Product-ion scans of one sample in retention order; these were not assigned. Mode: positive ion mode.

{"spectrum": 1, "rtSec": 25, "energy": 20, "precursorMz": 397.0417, "mz": [113.0462, 113.0394, 194.9963, 130.0484, 112.0358, 145.0179, 101.0443, 111.0234, 114.0521, 129.0397, 111.0335, 147.0069, 160.9871, 114.0466], "rel_int": [100, 89, 34, 25, 23, 19, 18, 16, 16, 14, 10, 10, 8, 7]}

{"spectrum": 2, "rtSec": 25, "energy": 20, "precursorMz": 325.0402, "mz": [113.0412, 101.0443, 131.1546, 159.0094, 104.9844, 129.0345, 111.0272, 131.0493, 112.0241, 112.0341, 104.9894, 130.0422, 127.9074, 101.0219], "rel_int": [100, 20, 19, 15, 14, 12, 12, 10, 6, 6, 5, 5, 5, 5]}

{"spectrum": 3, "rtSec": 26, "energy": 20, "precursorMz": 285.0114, "mz": [113.0415, 112.0393, 104.9810, 101.0428, 145.0139, 112.0308, 183.0954, 133.0123, 128.0293, 114.0475, 127.0275, 111.0276, 115.0607, 184.1330], "rel_int": [100, 27, 19, 18, 17, 15, 13, 11, 10, 10, 8, 7, 6, 6]}

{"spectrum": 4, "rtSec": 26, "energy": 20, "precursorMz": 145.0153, "mz": [111.0263, 114.0217, 112.0370, 145.0137], "rel_int": [100, 59, 41, 37]}

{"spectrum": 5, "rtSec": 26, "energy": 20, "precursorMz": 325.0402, "mz": [113.0430, 111.0269, 129.0367, 112.0328, 142.9921, 129.0428, 143.0006, 111.0325, 104.9838, 144.0055, 128.0333, 174.9752, 161.0117, 133.0163], "rel_int": [100, 45, 45, 38, 28, 28, 24, 23, 23, 18, 17, 16, 15, 12]}

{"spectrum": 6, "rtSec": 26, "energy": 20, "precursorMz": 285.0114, "mz": [113.0443, 100.0294, 112.0282, 112.0352, 104.9862, 101.0472, 111.0324, 114.0238, 176.9979, 164.0190, 106.9948, 160.9981, 147.0140, 114.0507], "rel_int": [100, 38, 30, 24, 18, 17, 16, 12, 12, 10, 8, 8, 7, 7]}

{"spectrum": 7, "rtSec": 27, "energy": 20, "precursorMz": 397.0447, "mz": [113.0439, 113.0378, 145.0133, 111.0294, 114.0454, 112.0365, 130.0464, 145.0242, 129.0410, 114.9278, 194.9992, 158.9993, 129.0303, 112.0258], "rel_int": [100, 35, 19, 16, 16, 13, 13, 12, 11, 7, 7, 6, 5, 5]}

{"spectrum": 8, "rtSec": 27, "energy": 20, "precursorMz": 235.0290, "mz": [113.0429, 111.0276, 161.0135, 150.0338, 130.0435, 106.9714, 129.0407, 135.0816, 142.9906, 143.0004, 101.0428, 113.0214, 132.0373, 153.9915], "rel_int": [100, 22, 11, 8, 7, 6, 6, 6, 6, 6, 6, 6, 6, 6]}

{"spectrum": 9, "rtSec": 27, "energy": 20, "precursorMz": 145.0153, "mz": [112.0388, 112.0295, 111.0260], "rel_int": [100, 50, 44]}

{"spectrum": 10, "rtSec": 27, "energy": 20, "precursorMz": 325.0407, "mz": [113.0446, 111.0302, 130.0412, 114.0537, 112.0337, 101.0466, 129.0355, 104.9849, 101.0405, 119.8710, 115.0423, 144.9949, 112.0220, 115.0228], "rel_int": [100, 47, 36, 28, 25, 22, 20, 18, 17, 11, 10, 10, 9, 9]}

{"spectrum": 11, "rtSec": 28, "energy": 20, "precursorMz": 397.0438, "mz": [113.0429, 145.0116, 112.0353, 130.0344, 129.0403, 115.0408, 131.0545, 114.0513, 254.0159, 122.9965, 194.9977, 130.0503, 152.0630, 309.9895], "rel_int": [100, 26, 25, 12, 11, 11, 9, 7, 7, 7, 6, 6, 5, 5]}

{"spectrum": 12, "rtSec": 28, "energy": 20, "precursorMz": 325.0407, "mz": [130.0466, 113.0448, 104.9861, 114.0512, 115.0489, 112.0338, 101.0440, 129.0396, 138.9563, 128.0276, 111.0292, 115.0220, 103.9745, 163.0257], "rel_int": [100, 66, 40, 39, 35, 33, 30, 29, 25, 25, 24, 18, 10, 10]}

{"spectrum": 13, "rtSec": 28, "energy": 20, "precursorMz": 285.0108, "mz": [113.0449, 132.9620, 111.0267, 114.0375, 112.0284, 145.0140, 112.0345, 184.0895, 114.9993, 130.0444, 134.0107, 148.0216, 215.1505, 131.0513], "rel_int": [100, 35, 20, 19, 16, 13, 13, 12, 10, 10, 10, 10, 10, 9]}

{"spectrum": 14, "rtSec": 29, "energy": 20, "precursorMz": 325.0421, "mz": [113.0456, 142.9921, 113.0401, 112.0345, 104.9850, 114.0509, 129.0371, 143.0061, 101.0437, 131.0525, 144.0068, 129.0459, 106.9721, 228.0495], "rel_int": [100, 82, 50, 33, 27, 21, 18, 14, 13, 12, 11, 9, 7, 7]}

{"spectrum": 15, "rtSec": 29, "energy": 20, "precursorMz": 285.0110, "mz": [145.0155, 111.0237, 113.0366, 101.0401, 129.0454, 161.1251, 160.1162, 144.0026, 112.0458, 112.0305, 115.0225, 113.0461], "rel_int": [100, 93, 60, 52, 45, 39, 32, 31, 28, 22, 22, 21]}

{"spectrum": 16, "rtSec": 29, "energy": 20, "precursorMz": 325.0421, "mz": [113.0416, 129.0390, 111.0261, 101.0447, 114.0486, 107.0484, 110.9228, 142.9977, 145.9980, 104.9846, 159.0880, 130.0439, 130.0345, 133.0190], "rel_int": [100, 36, 32, 23, 18, 16, 11, 10, 10, 8, 8, 8, 8, 7]}

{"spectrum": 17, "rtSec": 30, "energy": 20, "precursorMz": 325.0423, "mz": [113.0438, 130.0361, 129.0412, 101.0454, 113.0526, 111.0292, 129.0272, 100.0370, 112.0372, 104.9851, 111.0148, 105.0690, 130.0493, 143.0017], "rel_int": [100, 31, 30, 28, 21, 12, 10, 9, 9, 8, 7, 7, 7, 6]}

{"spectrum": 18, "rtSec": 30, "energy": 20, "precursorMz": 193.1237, "mz": [109.0648, 119.0556, 113.0429, 108.0564, 137.0618, 105.0733, 147.1107, 138.0665], "rel_int": [100, 72, 70, 52, 51, 34, 31, 28]}

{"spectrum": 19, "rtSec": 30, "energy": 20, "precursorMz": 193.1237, "mz": [101.0414, 136.0754, 105.0750, 138.0619, 103.0522, 105.0680, 114.0509, 112.9507, 114.0434, 120.0924, 107.0502, 109.0664, 137.0656, 134.1078], "rel_int": [100, 86, 85, 56, 55, 54, 47, 44, 44, 42, 39, 38, 38, 36]}

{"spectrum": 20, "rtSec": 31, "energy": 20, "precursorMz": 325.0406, "mz": [113.0426, 101.0469, 100.0247, 111.0302, 114.0455, 104.9783, 112.0371, 115.0466, 129.0380, 142.9981, 127.0215, 237.1574, 117.0579, 265.1323], "rel_int": [100, 52, 33, 29, 23, 22, 19, 14, 14, 10, 5, 5, 4, 4]}

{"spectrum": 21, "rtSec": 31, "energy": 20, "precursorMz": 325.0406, "mz": [113.0423, 129.0374, 111.0317, 130.0459, 112.0331, 114.0420, 114.0517, 118.9964, 125.0416, 127.0258, 129.0463, 115.0350, 144.0044, 134.0136], "rel_int": [100, 42, 25, 24, 18, 15, 13, 13, 11, 10, 9, 9, 8, 8]}

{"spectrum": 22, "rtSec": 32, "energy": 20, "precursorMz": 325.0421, "mz": [113.0406, 113.0485, 104.9834, 129.0360, 143.0000, 111.0216, 115.0415, 139.0594, 112.0370, 101.0414, 112.0243, 113.0177, 130.0480, 132.9794], "rel_int": [100, 83, 50, 39, 27, 26, 26, 23, 21, 20, 20, 20, 19, 18]}

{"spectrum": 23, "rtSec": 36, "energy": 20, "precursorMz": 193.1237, "mz": [119.0863, 151.0602, 166.0752, 109.0631, 129.0719, 106.0764, 119.0753], "rel_int": [100, 85, 52, 43, 37, 32, 30]}

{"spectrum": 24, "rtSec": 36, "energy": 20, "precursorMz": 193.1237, "mz": [137.0610, 105.0671, 133.0697, 120.0593, 109.0632, 148.1175, 119.0942, 134.0914, 147.1207, 121.0656, 131.0883], "rel_int": [100, 88, 67, 55, 47, 47, 43, 43, 39, 37, 37]}

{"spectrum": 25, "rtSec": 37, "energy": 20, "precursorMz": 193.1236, "mz": [137.0634, 105.0690, 135.1291, 145.0668, 106.0733, 119.0457, 119.0826, 113.0446, 176.1129, 101.0369], "rel_int": [100, 99, 76, 38, 33, 32, 31, 28, 28, 25]}

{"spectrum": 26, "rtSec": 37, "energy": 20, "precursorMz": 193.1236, "mz": [105.0709, 137.0645, 119.0882, 179.0930, 143.0798, 147.1159, 119.0523, 114.9525, 134.0725, 107.0870, 147.1066], "rel_int": [100, 78, 64, 61, 42, 37, 34, 32, 32, 30, 30]}

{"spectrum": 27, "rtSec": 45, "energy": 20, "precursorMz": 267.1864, "mz": [184.0980, 166.0668, 183.0891, 167.0719, 107.0612, 185.1042, 211.1274, 182.0807, 211.1131, 168.0803, 119.0749, 212.1260, 139.0570, 267.1843], "rel_int": [100, 44, 40, 20, 18, 18, 17, 17, 15, 9, 6, 6, 5, 4]}

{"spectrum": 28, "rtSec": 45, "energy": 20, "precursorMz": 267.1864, "mz": [184.1005, 211.1248, 166.0597, 182.0826, 185.1076, 183.0910, 167.0726, 183.1012, 166.0711, 167.0652, 210.1214, 168.0772, 118.0664, 169.0895], "rel_int": [100, 50, 29, 29, 24, 22, 19, 18, 14, 14, 12, 10, 10, 8]}

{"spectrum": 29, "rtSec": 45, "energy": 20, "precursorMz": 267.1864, "mz": [184.1002, 166.0665, 183.0925, 211.1168, 185.1117, 167.0775, 211.1261, 167.0692, 185.1034, 139.0588, 169.0877, 182.0894, 212.1283, 182.0816], "rel_int": [100, 50, 43, 20, 15, 13, 13, 11, 9, 9, 8, 7, 7, 7]}

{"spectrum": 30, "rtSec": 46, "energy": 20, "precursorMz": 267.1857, "mz": [184.0991, 166.0662, 183.0934, 211.1202, 167.0707, 185.1070, 182.0834, 169.0849, 118.0686, 185.0898, 154.0574, 168.0810, 184.0488, 210.1192], "rel_int": [100, 66, 50, 34, 34, 22, 18, 13, 10, 9, 8, 7, 6, 5]}

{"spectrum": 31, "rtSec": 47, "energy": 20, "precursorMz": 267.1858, "mz": [184.0999, 166.0681, 183.0943, 211.1239, 167.0743, 182.0812, 185.1056, 168.0782, 210.1144, 169.0883, 168.0676, 140.0518, 118.0725, 107.0625], "rel_int": [100, 84, 60, 56, 47, 31, 20, 14, 11, 10, 10, 9, 8, 7]}

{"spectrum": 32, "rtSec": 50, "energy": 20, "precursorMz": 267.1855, "mz": [184.1000, 166.0632, 183.0927, 167.0701, 211.1235, 107.0609, 166.0710, 182.0812, 253.1682, 167.0836, 167.0616, 140.0492, 210.1203, 146.0793], "rel_int": [100, 75, 49, 44, 31, 28, 24, 22, 20, 19, 18, 16, 16, 12]}

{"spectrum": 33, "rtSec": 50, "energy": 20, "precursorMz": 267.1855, "mz": [184.0984, 166.0665, 183.0895, 167.0824, 182.0823, 211.1174, 127.0450, 185.1002, 168.0689, 267.1894, 212.1285, 119.0732, 167.0688, 166.0271], "rel_int": [100, 81, 39, 36, 23, 20, 12, 11, 10, 9, 9, 9, 9, 8]}

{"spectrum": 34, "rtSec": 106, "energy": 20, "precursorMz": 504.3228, "mz": [375.1695, 263.0395, 319.1075, 263.0573, 376.1788, 487.3015, 432.2379, 431.2225, 431.2426, 177.0570, 320.1125, 264.0461, 487.3446, 319.1306], "rel_int": [100, 76, 53, 28, 27, 23, 20, 18, 18, 15, 10, 9, 9, 8]}

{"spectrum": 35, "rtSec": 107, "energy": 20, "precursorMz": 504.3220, "mz": [375.1717, 263.0472, 319.1091, 431.2484, 431.2200, 487.3035, 263.0356, 319.0894, 432.2333, 320.1128, 376.1704, 488.3166, 376.1904, 375.1402], "rel_int": [100, 43, 37, 24, 17, 15, 11, 9, 8, 7, 7, 6, 6, 6]}

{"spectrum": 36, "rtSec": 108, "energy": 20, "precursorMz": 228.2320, "mz": [100.0739, 169.1099, 228.2286], "rel_int": [100, 83, 73]}

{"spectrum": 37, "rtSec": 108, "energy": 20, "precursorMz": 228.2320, "mz": [157.1032], "rel_int": [100]}

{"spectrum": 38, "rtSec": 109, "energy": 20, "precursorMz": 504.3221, "mz": [375.1642, 375.1812, 263.0471, 431.2343, 432.1142, 319.1046, 431.2572, 376.1778, 487.2651, 263.0330, 433.2357, 321.2454, 432.1660, 487.3037], "rel_int": [100, 80, 55, 33, 24, 22, 20, 14, 10, 10, 7, 6, 6, 6]}

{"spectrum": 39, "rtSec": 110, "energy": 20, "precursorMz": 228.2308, "mz": [228.2272, 114.0941, 133.3943], "rel_int": [100, 48, 48]}

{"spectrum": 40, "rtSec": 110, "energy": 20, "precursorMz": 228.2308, "mz": [144.1342], "rel_int": [100]}

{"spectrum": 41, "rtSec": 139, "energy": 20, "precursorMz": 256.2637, "mz": [256.2665, 238.1654, 102.0901, 145.9835, 114.9434, 116.1180, 171.1194, 159.0775], "rel_int": [100, 31, 28, 25, 23, 20, 17, 17]}

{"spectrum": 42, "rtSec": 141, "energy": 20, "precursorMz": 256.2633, "mz": [256.2654, 102.0931, 102.0838, 197.1376, 130.1241, 117.1083, 107.0842, 247.1628, 215.2284, 103.0950, 111.1204, 116.1026, 203.1030, 158.1539], "rel_int": [100, 91, 56, 23, 19, 14, 13, 10, 9, 8, 8, 8, 8, 7]}

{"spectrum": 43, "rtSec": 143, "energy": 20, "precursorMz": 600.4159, "mz": [121.1017, 167.1129, 157.1061, 119.0876, 173.1371, 237.1581, 221.1515, 260.1610, 131.0847, 107.0852, 133.1047, 171.1162, 225.1672, 145.1060], "rel_int": [100, 94, 94, 85, 82, 82, 81, 74, 74, 67, 62, 58, 52, 49]}

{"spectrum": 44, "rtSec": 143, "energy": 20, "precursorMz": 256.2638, "mz": [102.0889, 116.1116, 172.1708], "rel_int": [100, 83, 56]}

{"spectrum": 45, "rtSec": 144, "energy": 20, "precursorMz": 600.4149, "mz": [121.1033, 107.0853, 171.1045, 171.1191, 159.1190, 167.1036, 185.1356, 105.0625, 221.1569, 119.0909, 173.1352, 195.1214, 183.1171, 135.1143], "rel_int": [100, 79, 73, 66, 62, 52, 51, 49, 49, 49, 44, 44, 43, 40]}

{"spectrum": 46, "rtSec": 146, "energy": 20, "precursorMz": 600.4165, "mz": [233.1580, 133.1033, 197.1314, 157.1055, 159.1174, 121.1016, 221.1559, 119.0858, 107.0871, 199.1398, 352.2470, 135.0835, 161.0848, 196.1205], "rel_int": [100, 85, 82, 78, 76, 66, 64, 62, 62, 62, 58, 56, 55, 54]}

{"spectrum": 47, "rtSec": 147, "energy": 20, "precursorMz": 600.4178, "mz": [197.1329, 145.1011, 157.1025, 121.1034, 171.1200, 159.1171, 133.1034, 107.0829, 195.1192, 167.1035, 249.1456, 161.0923, 173.1243, 233.1522], "rel_int": [100, 85, 79, 75, 69, 68, 55, 54, 54, 53, 53, 51, 51, 51]}

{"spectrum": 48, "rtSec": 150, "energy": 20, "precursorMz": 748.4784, "mz": [589.4448, 277.1861, 607.4420, 590.4471, 351.2337, 277.1666, 748.4701, 249.1814, 278.1875, 591.4469, 313.2691, 313.2845, 135.1142, 351.2081], "rel_int": [100, 56, 31, 27, 19, 18, 17, 11, 11, 11, 9, 8, 7, 7]}

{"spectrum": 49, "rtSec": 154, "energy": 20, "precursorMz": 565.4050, "mz": [184.0755, 267.2092, 480.2560, 121.1055, 133.1049, 183.1216, 181.1141, 565.4001, 107.0885, 119.0826, 173.1304, 207.1244, 246.1418, 221.1532], "rel_int": [100, 64, 38, 38, 31, 25, 24, 22, 21, 21, 21, 21, 20, 19]}

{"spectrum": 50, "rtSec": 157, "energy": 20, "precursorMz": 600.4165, "mz": [221.1550, 255.1699, 133.1021, 119.0878, 121.1009, 159.1188, 121.1076, 196.1102, 147.1172, 171.1202, 203.1424, 165.0936, 123.0808, 109.1036], "rel_int": [100, 80, 74, 69, 65, 61, 61, 58, 58, 55, 54, 54, 52, 49]}

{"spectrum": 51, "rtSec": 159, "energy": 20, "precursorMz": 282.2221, "mz": [282.2188, 134.0978, 135.0997, 211.1381, 210.1224, 106.0666, 135.1101, 106.0599, 169.0916, 106.0768, 134.0586, 172.0976, 119.0619, 120.0845], "rel_int": [100, 97, 9, 8, 5, 5, 3, 2, 2, 2, 1, 1, 1, 1]}

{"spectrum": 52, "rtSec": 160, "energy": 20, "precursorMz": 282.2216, "mz": [134.0931, 134.1017, 210.1321, 135.1002, 211.1379, 169.0954, 134.0859, 210.1240, 135.0908, 106.0686, 151.1136, 106.0615, 195.1070, 134.0638], "rel_int": [100, 85, 59, 46, 32, 26, 25, 21, 18, 15, 12, 11, 9, 9]}

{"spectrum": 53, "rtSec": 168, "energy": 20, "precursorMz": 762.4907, "mz": [277.1808, 621.4589, 589.4424, 590.4579, 622.4863, 278.1827, 589.4211, 589.4659, 137.0634, 622.4387, 111.0483, 623.4831, 249.1885, 320.2087], "rel_int": [100, 85, 40, 31, 29, 21, 20, 19, 14, 13, 11, 11, 10, 10]}

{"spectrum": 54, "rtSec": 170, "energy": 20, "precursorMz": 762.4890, "mz": [277.1807, 621.4707, 762.4793, 589.4559, 589.4318, 590.4590, 138.0615, 622.4905, 590.4373, 278.1791, 137.0589, 731.4545, 123.1238, 249.1849], "rel_int": [100, 58, 56, 55, 28, 26, 19, 15, 14, 12, 11, 9, 8, 8]}

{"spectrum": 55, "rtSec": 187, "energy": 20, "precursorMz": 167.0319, "mz": [149.0158, 121.0269], "rel_int": [100, 55]}

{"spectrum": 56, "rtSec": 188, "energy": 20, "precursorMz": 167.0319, "mz": [149.0241, 104.9033, 111.0954], "rel_int": [100, 38, 37]}

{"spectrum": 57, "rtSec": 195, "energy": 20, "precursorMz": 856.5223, "mz": [335.2590, 135.1212, 243.1909, 596.4727, 613.4893, 261.2223, 765.5154, 614.4919, 780.2756, 595.4349, 337.2710, 614.5131, 125.0829, 149.1384], "rel_int": [100, 38, 38, 28, 26, 25, 25, 24, 22, 18, 18, 13, 13, 12]}

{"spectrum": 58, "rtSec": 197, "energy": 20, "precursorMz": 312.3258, "mz": [312.3233, 100.0745, 116.1043, 193.1133, 159.1118, 241.0780, 131.0063, 163.1178], "rel_int": [100, 24, 18, 6, 6, 5, 5, 4]}

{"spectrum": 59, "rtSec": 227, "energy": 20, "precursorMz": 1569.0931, "mz": [613.4814, 792.5601, 614.4862, 793.5671, 335.2573, 595.4733, 794.5732, 615.4871, 337.2695, 336.2592, 596.4760, 333.2426, 261.2235, 338.2740], "rel_int": [100, 71, 58, 50, 39, 16, 13, 11, 11, 10, 8, 6, 5, 3]}

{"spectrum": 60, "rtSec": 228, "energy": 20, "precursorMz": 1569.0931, "mz": [613.4810, 792.5602, 614.4844, 793.5634, 335.2572, 595.4692, 794.5650, 615.4879, 337.2732, 336.2623, 333.2425, 596.4758, 261.2187, 597.4811], "rel_int": [100, 70, 56, 49, 38, 18, 16, 13, 10, 9, 9, 8, 5, 4]}

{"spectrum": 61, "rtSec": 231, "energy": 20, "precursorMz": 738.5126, "mz": [549.4830, 550.4930, 597.4810, 598.4944, 597.5084, 551.4943, 313.2745, 599.5034, 551.5098, 107.0847, 561.0678, 107.0909, 239.2400, 111.1185], "rel_int": [100, 35, 29, 14, 7, 6, 3, 3, 2, 2, 2, 2, 1, 1]}

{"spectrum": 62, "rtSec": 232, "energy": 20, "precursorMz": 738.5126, "mz": [549.4871, 550.4869, 597.4841, 598.4858, 551.4940, 313.2713, 239.2357, 552.5059, 111.1196, 123.1107, 738.5074, 549.4162, 313.2879, 311.2548], "rel_int": [100, 41, 20, 14, 9, 4, 3, 2, 2, 1, 1, 1, 1, 1]}

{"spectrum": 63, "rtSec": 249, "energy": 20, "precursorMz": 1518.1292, "mz": [1516.1217, 1518.1294, 758.5670, 184.0745, 759.5694, 760.5694, 185.0783, 772.5864, 773.5896, 1515.9502, 184.1991], "rel_int": [100, 100, 33, 25, 21, 6, 2, 2, 1, 1, 1]}

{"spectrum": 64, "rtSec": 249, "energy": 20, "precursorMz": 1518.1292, "mz": [1516.1221, 1518.1324, 758.5656, 184.0750, 759.5690, 760.5725, 772.5750, 773.6154, 1515.5536], "rel_int": [100, 91, 25, 23, 18, 4, 1, 1, 1]}

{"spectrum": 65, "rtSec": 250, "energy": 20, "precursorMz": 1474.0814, "mz": [758.5665, 759.5696, 184.0746, 1474.0813, 760.5789], "rel_int": [100, 40, 15, 11, 5]}

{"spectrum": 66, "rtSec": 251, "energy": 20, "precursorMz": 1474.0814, "mz": [758.5657, 759.5688, 184.0752, 1474.0771, 760.5848, 760.5471], "rel_int": [100, 41, 15, 10, 3, 1]}

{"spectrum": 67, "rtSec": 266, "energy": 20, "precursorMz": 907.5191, "mz": [569.2020, 629.2224, 570.2054, 630.2255, 597.1976, 907.5187, 571.2039, 631.2245, 628.2147, 598.1985, 541.2066, 599.2009, 542.2105, 601.2171], "rel_int": [100, 78, 53, 43, 34, 29, 24, 18, 18, 16, 10, 7, 6, 4]}

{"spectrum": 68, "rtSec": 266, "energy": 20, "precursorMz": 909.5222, "mz": [570.2047, 569.2025, 630.2250, 629.2220, 571.2037, 631.2236, 598.1989, 597.1971, 909.5237, 599.1995, 572.2056, 632.2263, 907.5170, 542.2137], "rel_int": [100, 96, 82, 75, 55, 47, 32, 29, 25, 18, 17, 14, 13, 12]}

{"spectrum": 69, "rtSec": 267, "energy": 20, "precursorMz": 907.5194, "mz": [569.2026, 629.2225, 570.2046, 630.2254, 597.1970, 907.5215, 571.2036, 631.2226, 628.2161, 598.2001, 541.2074, 599.1986, 601.2283, 542.2122], "rel_int": [100, 79, 52, 44, 35, 29, 25, 19, 18, 18, 10, 7, 6, 5]}

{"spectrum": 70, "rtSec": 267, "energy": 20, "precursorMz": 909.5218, "mz": [570.2042, 569.2014, 630.2239, 629.2220, 571.2023, 631.2207, 598.1992, 909.5228, 597.1993, 599.1988, 572.2040, 632.2239, 541.2098, 628.2189], "rel_int": [100, 93, 85, 73, 57, 45, 31, 27, 27, 18, 17, 13, 11, 10]}

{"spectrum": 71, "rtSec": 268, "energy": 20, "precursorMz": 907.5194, "mz": [569.2025, 629.2227, 570.2072, 630.2241, 907.5192, 597.1986, 571.2041, 628.2150, 631.2253, 598.2011, 541.2055, 599.2000, 601.2301, 542.2088], "rel_int": [100, 83, 52, 44, 31, 30, 25, 21, 18, 16, 10, 7, 6, 5]}

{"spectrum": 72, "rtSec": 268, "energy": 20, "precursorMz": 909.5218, "mz": [570.2040, 569.2025, 630.2241, 629.2212, 571.2021, 631.2219, 598.1995, 597.1949, 909.5221, 599.1987, 572.2034, 632.2268, 628.2129, 907.5201], "rel_int": [100, 90, 85, 74, 57, 47, 32, 30, 27, 21, 16, 14, 13, 12]}

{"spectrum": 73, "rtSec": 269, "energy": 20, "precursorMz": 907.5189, "mz": [569.2017, 629.2221, 570.2047, 630.2247, 597.1971, 907.5185, 571.2035, 631.2238, 598.1998, 628.2159, 541.2060, 599.1986, 542.2142, 601.2299], "rel_int": [100, 79, 51, 44, 31, 30, 21, 19, 18, 18, 10, 8, 5, 5]}

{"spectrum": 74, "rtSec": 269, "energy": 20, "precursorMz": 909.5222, "mz": [570.2048, 569.2020, 630.2221, 629.2204, 571.2020, 631.2225, 598.1990, 597.1959, 909.5244, 599.2010, 572.2056, 907.5195, 628.2136, 632.2233], "rel_int": [100, 90, 89, 77, 54, 50, 32, 27, 23, 22, 20, 14, 13, 12]}

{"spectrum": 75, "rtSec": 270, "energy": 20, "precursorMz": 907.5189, "mz": [569.2018, 629.2229, 570.2051, 630.2241, 597.1964, 907.5184, 571.2031, 628.2134, 631.2248, 598.1991, 541.2084, 599.1969, 601.2275, 542.2090], "rel_int": [100, 78, 49, 43, 34, 28, 26, 19, 18, 18, 11, 8, 5, 4]}

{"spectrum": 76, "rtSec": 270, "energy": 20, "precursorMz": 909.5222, "mz": [570.2040, 630.2254, 569.2015, 629.2226, 571.2017, 631.2258, 598.1994, 597.1971, 909.5278, 599.2007, 628.2171, 907.5175, 572.2059, 632.2296], "rel_int": [100, 91, 88, 69, 51, 42, 33, 27, 25, 19, 14, 14, 13, 13]}

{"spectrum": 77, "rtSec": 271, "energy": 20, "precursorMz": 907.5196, "mz": [569.2023, 629.2222, 570.2054, 630.2260, 597.1956, 907.5233, 571.2027, 631.2256, 628.2175, 598.1998, 541.2051, 601.2282, 599.1996, 542.2095], "rel_int": [100, 84, 52, 48, 33, 32, 23, 19, 19, 16, 10, 6, 6, 6]}

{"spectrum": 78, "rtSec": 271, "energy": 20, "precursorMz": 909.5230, "mz": [570.2046, 569.2038, 629.2227, 630.2243, 571.2038, 631.2240, 598.1969, 909.5206, 597.1871, 907.5124, 572.2068, 599.2080, 541.2040, 632.2220], "rel_int": [100, 97, 77, 75, 49, 48, 31, 25, 20, 19, 13, 13, 13, 11]}

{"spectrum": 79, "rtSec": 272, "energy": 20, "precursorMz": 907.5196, "mz": [629.2240, 569.2032, 570.2034, 630.2256, 907.5215, 628.2182, 597.1890, 571.1976, 598.1998, 631.2261, 597.2150, 571.2201, 541.2073, 849.4987], "rel_int": [100, 98, 61, 48, 35, 26, 25, 22, 18, 18, 16, 10, 9, 6]}

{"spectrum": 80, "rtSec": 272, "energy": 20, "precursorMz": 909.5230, "mz": [570.2041, 569.2031, 629.2245, 630.2263, 631.2133, 571.2007, 909.5145, 598.2146, 628.2155, 597.2006, 598.1888, 542.2048, 597.1778, 630.1859], "rel_int": [100, 90, 85, 85, 51, 49, 28, 24, 18, 17, 16, 15, 13, 12]}

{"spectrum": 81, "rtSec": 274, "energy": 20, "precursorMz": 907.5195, "mz": [569.1963, 629.2247, 630.2211, 907.5286, 570.1956, 631.2206, 570.2230, 628.2203, 571.2008, 597.1878, 847.4512, 597.2200, 598.2194, 541.2056], "rel_int": [100, 68, 36, 29, 23, 23, 21, 20, 15, 12, 12, 11, 9, 8]}

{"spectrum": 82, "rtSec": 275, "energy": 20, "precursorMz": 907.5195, "mz": [569.2088, 629.2162, 570.1989, 630.2067, 907.5214, 597.2086, 498.2080, 571.2168, 570.2251, 541.2260, 597.1766, 631.1990, 847.4880, 554.2502], "rel_int": [100, 95, 63, 44, 39, 26, 25, 22, 18, 14, 12, 11, 11, 11]}

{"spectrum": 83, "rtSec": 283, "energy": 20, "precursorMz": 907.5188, "mz": [629.2263, 569.2026, 630.2191, 570.2100, 629.2005, 628.2236, 569.1827, 628.1978, 630.2445, 631.2241, 907.5207, 571.2072, 541.2059, 601.2351], "rel_int": [100, 69, 63, 48, 45, 28, 26, 25, 24, 23, 20, 19, 14, 12]}

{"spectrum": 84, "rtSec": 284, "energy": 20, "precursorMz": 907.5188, "mz": [629.2224, 569.1985, 630.2251, 628.2059, 570.2150, 570.1946, 631.2258, 907.5156, 571.2012, 541.2121, 879.5286, 601.2217, 600.2000, 597.1994], "rel_int": [100, 82, 43, 41, 28, 21, 17, 15, 15, 13, 10, 8, 8, 7]}

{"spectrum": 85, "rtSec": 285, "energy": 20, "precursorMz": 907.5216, "mz": [629.2207, 569.1982, 630.2275, 628.2167, 907.5211, 631.2189, 570.1932, 628.1935, 570.2153, 597.2060, 541.1882, 601.2228, 552.1722, 879.5403], "rel_int": [100, 79, 64, 41, 37, 25, 21, 20, 19, 16, 15, 14, 12, 11]}

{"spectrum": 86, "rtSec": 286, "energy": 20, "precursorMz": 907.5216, "mz": [628.2139, 629.2203, 569.2095, 630.2054, 907.5205, 600.2218, 571.2127, 541.2072, 570.2263, 629.2570, 570.1971, 571.5941, 570.1754, 631.2309], "rel_int": [100, 78, 69, 59, 34, 26, 21, 20, 18, 17, 16, 14, 12, 11]}

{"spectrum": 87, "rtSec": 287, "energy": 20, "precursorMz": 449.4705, "mz": [193.1555, 109.1028, 123.1189, 111.1160, 165.1655, 137.1305, 110.1096, 333.3462, 137.1400, 449.4733, 155.1430, 295.2992, 125.1344, 140.1519], "rel_int": [100, 95, 59, 36, 21, 18, 18, 16, 14, 11, 10, 10, 10, 9]}

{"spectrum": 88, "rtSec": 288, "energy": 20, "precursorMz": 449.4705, "mz": [109.1039, 123.1244, 111.1143, 123.1154, 137.1344, 431.4501, 187.0740, 235.2408, 267.2541, 239.2370, 183.1764, 197.1927, 431.4672, 361.3824], "rel_int": [100, 80, 52, 43, 40, 33, 23, 21, 20, 20, 19, 18, 17, 17]}

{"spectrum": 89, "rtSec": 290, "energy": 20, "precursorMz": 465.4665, "mz": [465.4601, 109.1045, 301.6759, 155.1453, 121.1059, 191.1816, 169.1669, 107.0918, 137.1240, 137.1326, 431.4586, 261.2696, 149.1361, 240.2409], "rel_int": [100, 67, 28, 23, 14, 10, 8, 7, 6, 6, 6, 5, 5, 5]}

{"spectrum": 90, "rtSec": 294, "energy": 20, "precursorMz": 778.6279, "mz": [666.6384, 667.6430, 184.0764, 300.2754, 668.6450, 282.2770, 300.2991, 648.6302, 666.5637, 301.3018, 649.6149, 778.6284, 668.6048, 264.2712], "rel_int": [100, 38, 19, 15, 10, 9, 5, 5, 5, 4, 3, 3, 3, 3]}

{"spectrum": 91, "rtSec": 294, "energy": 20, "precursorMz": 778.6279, "mz": [666.6407, 667.6321, 184.0748, 667.6620, 282.2863, 300.2870, 668.6434, 262.2552, 283.2822, 301.2991, 667.4695, 264.2688, 760.6376, 121.1005], "rel_int": [100, 34, 29, 20, 16, 9, 8, 5, 4, 4, 4, 3, 3, 3]}

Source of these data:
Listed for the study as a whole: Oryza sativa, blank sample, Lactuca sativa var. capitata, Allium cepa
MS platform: Waters Xevo G2 Q-Tof
Run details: organism: Allium cepa; tissue: leaf, stem; cultivar: Focus; growth med: soil (promix and vermiculite)
Title: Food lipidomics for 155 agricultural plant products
